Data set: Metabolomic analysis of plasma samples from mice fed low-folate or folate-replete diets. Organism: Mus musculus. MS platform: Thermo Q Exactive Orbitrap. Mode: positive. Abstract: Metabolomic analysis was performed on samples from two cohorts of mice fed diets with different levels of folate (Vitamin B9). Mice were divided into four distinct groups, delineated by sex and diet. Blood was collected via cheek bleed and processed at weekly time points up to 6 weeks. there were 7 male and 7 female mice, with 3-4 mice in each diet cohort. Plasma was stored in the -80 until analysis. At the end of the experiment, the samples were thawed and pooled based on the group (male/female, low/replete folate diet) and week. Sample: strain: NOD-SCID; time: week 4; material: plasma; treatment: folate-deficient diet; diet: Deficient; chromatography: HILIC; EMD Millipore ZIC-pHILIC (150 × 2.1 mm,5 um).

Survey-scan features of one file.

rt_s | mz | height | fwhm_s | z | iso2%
310 | 147.081 | 5.5e4 | 16 | - | -
310 | 170.093 | 4.2e4 | 16 | - | -
311 | 212.178 | 2.1e5 | 34 | - | -
311 | 182.085 | 1.2e5 | 25 | - | -
311 | 118.094 | 6.9e4 | 46 | - | -
311 | 338.341 | 6.4e4 | 31 | - | -
311 | 198.149 | 6.2e4 | 7 | - | -
311 | 240.123 | 5.6e4 | 24 | - | -
311 | 241.119 | 5.4e4 | 11 | - | -
313 | 160.097 | 3.7e5 | 25 | - | -
313 | 227.139 | 7.8e4 | 73 | - | -
313 | 275.164 | 6.1e4 | 23 | - | -
313 | 97.065 | 5.9e4 | 12 | - | -
313 | 864.575 | 5.7e4 | 24 | - | -
313 | 142.089 | 4.8e4 | 10 | - | -
314 | 220.133 | 8.2e4 | 26 | - | -
314 | 225.123 | 6.7e4 | 57 | - | -
314 | 691.620 | 5.1e4 | 10 | - | -
314 | 223.096 | 4.4e4 | 13 | - | -
315 | 189.073 | 3.6e5 | 16 | - | -
315 | 144.066 | 1.4e5 | 29 | - | -
315 | 182.079 | 1.2e5 | 19 | - | -
315 | 257.165 | 8.9e4 | 59 | - | -
315 | 112.076 | 5.2e4 | 77 | - | -
315 | 96.081 | 4.8e4 | 11 | - | -
316 | 322.910 | 7.6e4 | 24 | - | -
316 | 422.184 | 7.3e4 | 54 | - | -
316 | 794.603 | 5.6e4 | 6 | - | -
316 | 138.103 | 4.9e4 | 10 | - | -
316 | 156.066 | 4.7e4 | 14 | - | -
316 | 406.222 | 4.7e4 | 17 | - | -
317 | 141.066 | 2.4e5 | 28 | - | -
317 | 212.014 | 2.2e5 | 31 | - | -
317 | 143.090 | 1.3e5 | 22 | - | -
317 | 86.951 | 8.8e4 | 6 | - | -
317 | 141.091 | 7.7e4 | 23 | - | -
317 | 212.075 | 6.5e4 | 40 | - | -
317 | 212.060 | 5.9e4 | 23 | - | -
317 | 900.799 | 5.5e4 | 13 | - | -
317 | 89.079 | 5.2e4 | 16 | - | -
317 | 438.179 | 4.9e4 | 24 | - | -
317 | 72.044 | 4.8e4 | 19 | - | -
319 | 312.128 | 1.5e5 | 12 | - | -
319 | 314.088 | 1.1e5 | 10 | - | -
319 | 135.117 | 6.6e4 | 22 | - | -
319 | 258.153 | 5.1e4 | 13 | - | -
319 | 288.144 | 4.9e4 | 24 | - | -
320 | 212.109 | 1.7e5 | 43 | - | -
320 | 113.054 | 1.2e5 | 16 | - | -
320 | 212.079 | 9.8e4 | 53 | - | -
320 | 318.300 | 6.2e4 | 35 | - | -
320 | 277.180 | 6.2e4 | 32 | - | -
320 | 933.458 | 5.9e4 | 16 | - | -
320 | 166.975 | 5.7e4 | 19 | - | -
320 | 137.082 | 5.6e4 | 17 | - | -
320 | 430.380 | 5.3e4 | 16 | - | -
320 | 174.113 | 4.9e4 | 12 | - | -
320 | 227.200 | 4.9e4 | 16 | - | -
321 | 120.066 | 6.2e4 | 25 | - | -
321 | 143.070 | 5.4e4 | 17 | - | -
321 | 237.123 | 5.0e4 | 35 | - | -
321 | 318.170 | 4.9e4 | 7 | - | -
321 | 800.614 | 4.8e4 | 18 | - | -
321 | 254.140 | 4.5e4 | 10 | - | -
322 | 228.098 | 1.8e5 | 16 | - | -
322 | 212.175 | 1.7e5 | 12 | - | -
322 | 391.960 | 1.4e5 | 27 | - | -
322 | 439.185 | 1.1e5 | 16 | - | -
322 | 86.951 | 8.1e4 | 13 | - | -
322 | 244.933 | 6.3e4 | 36 | - | -
322 | 421.173 | 6.2e4 | 23 | - | -
322 | 89.618 | 6.0e4 | 16 | - | -
322 | 234.185 | 5.4e4 | 16 | - | -
322 | 279.232 | 5.2e4 | 13 | - | -
322 | 150.055 | 5.2e4 | 41 | - | -
322 | 154.098 | 5.1e4 | 12 | - | -
322 | 124.112 | 5.0e4 | 19 | - | -
323 | 316.223 | 6.2e4 | 20 | - | -
323 | 836.544 | 6.1e4 | 23 | - | -
323 | 169.122 | 6.1e4 | 34 | - | -
323 | 314.179 | 5.9e4 | 16 | - | -
323 | 186.149 | 5.4e4 | 13 | - | -
325 | 132.066 | 1.2e5 | 25 | - | -
325 | 212.017 | 1.0e5 | 7 | - | -
325 | 195.088 | 9.7e4 | 72 | - | -
325 | 90.055 | 6.2e4 | 17 | - | -
325 | 406.203 | 6.0e4 | 22 | - | -
325 | 787.664 | 5.5e4 | 17 | - | -
325 | 198.149 | 5.2e4 | 12 | - | -
325 | 170.081 | 4.5e4 | 16 | - | -
325 | 230.118 | 4.4e4 | 10 | - | -
326 | 114.055 | 2.5e5 | 22 | - | -
326 | 212.012 | 1.8e5 | 10 | - | -
326 | 294.155 | 1.1e5 | 19 | - | -
326 | 168.102 | 8.1e4 | 68 | - | -
326 | 84.508 | 7.5e4 | 8 | - | -
326 | 144.928 | 7.0e4 | 36 | - | -
326 | 137.106 | 6.5e4 | 44 | - | -
326 | 905.593 | 6.1e4 | 16 | - | -
326 | 155.082 | 5.4e4 | 11 | - | -
